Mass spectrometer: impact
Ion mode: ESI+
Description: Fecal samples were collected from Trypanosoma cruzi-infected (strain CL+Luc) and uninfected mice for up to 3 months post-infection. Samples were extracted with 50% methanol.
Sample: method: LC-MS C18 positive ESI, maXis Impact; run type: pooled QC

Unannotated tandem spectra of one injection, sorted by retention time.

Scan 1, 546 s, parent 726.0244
strong (>30%): 117.096 175.137 233.179
medium (5-30%): 371.242 186.127 487.327 447.299 331.216 118.098

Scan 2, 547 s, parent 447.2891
strong (>30%): 187.042
medium (5-30%): 447.290 445.244
weak (<5%): 184.893

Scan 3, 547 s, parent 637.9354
strong (>30%): 87.049 635.150 637.930 636.147
medium (5-30%): 617.409 117.096 617.905 389.254 145.092 438.288 99.090 435.261 186.129 612.417

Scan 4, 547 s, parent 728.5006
strong (>30%): 728.500
medium (5-30%): 117.096 175.136 233.180
weak (<5%): 157.111 313.202 81.037 108.093 389.250 115.079 291.223 447.298 99.086 186.127 603.407 725.450 215.148 563.370 487.324

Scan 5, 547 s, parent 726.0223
strong (>30%): 117.096 175.137 115.080
medium (5-30%): 233.182 186.128 313.200 157.108 429.291 99.085 291.223 255.161 108.091 487.326

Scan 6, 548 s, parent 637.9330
strong (>30%): 87.049 637.930
medium (5-30%): 175.137 117.098 636.158 635.151 438.289 467.314 409.277 115.080 525.354 186.130 617.911 89.065 184.897 81.036 447.294 617.407 431.282 108.091 505.333

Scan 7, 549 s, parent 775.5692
strong (>30%): 117.096 175.137 157.128 693.995 233.179 409.269 431.279 438.790 547.366 505.339 355.075 467.315 496.332 489.323 186.128 313.203 433.280 389.250 438.290 525.351 460.307 467.812

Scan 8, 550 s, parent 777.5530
strong (>30%): 117.096 175.136 157.125 99.085 233.180 115.081 433.279 518.343 447.294 693.994 409.272 375.237 737.505 723.487
medium (5-30%): 299.065 665.446 607.409 87.049 438.288 389.251 505.334 467.305

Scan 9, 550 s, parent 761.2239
strong (>30%): 117.097 447.295 438.292 505.338 563.380 621.420 679.464 233.178 496.332 737.502 175.137 409.270 525.353 389.250 409.772 467.316 87.050 157.126 496.835 99.086 186.127 380.247

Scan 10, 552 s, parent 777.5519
strong (>30%): 117.096 175.137 505.334 355.069 693.990 402.262 233.179 438.288 447.294 723.490 157.127 431.281 433.280 99.085 679.456 115.079 389.252 467.309 375.237 409.265 491.317 549.359

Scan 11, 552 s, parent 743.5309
strong (>30%): 175.137 233.179 737.501 117.096 679.453 438.293 215.149 380.250 467.306 389.253 99.085 438.801 505.335 621.418 525.354 680.457 496.331 563.374 447.296
medium (5-30%): 108.088 409.273 313.198

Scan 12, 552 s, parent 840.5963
strong (>30%): 117.096 175.138 99.086 233.176 157.125 87.050 438.293 409.269 505.338 447.301 679.464 526.353 115.080 621.427 583.383 186.126 496.330 467.311 389.257
medium (5-30%): 554.368 555.369 496.835
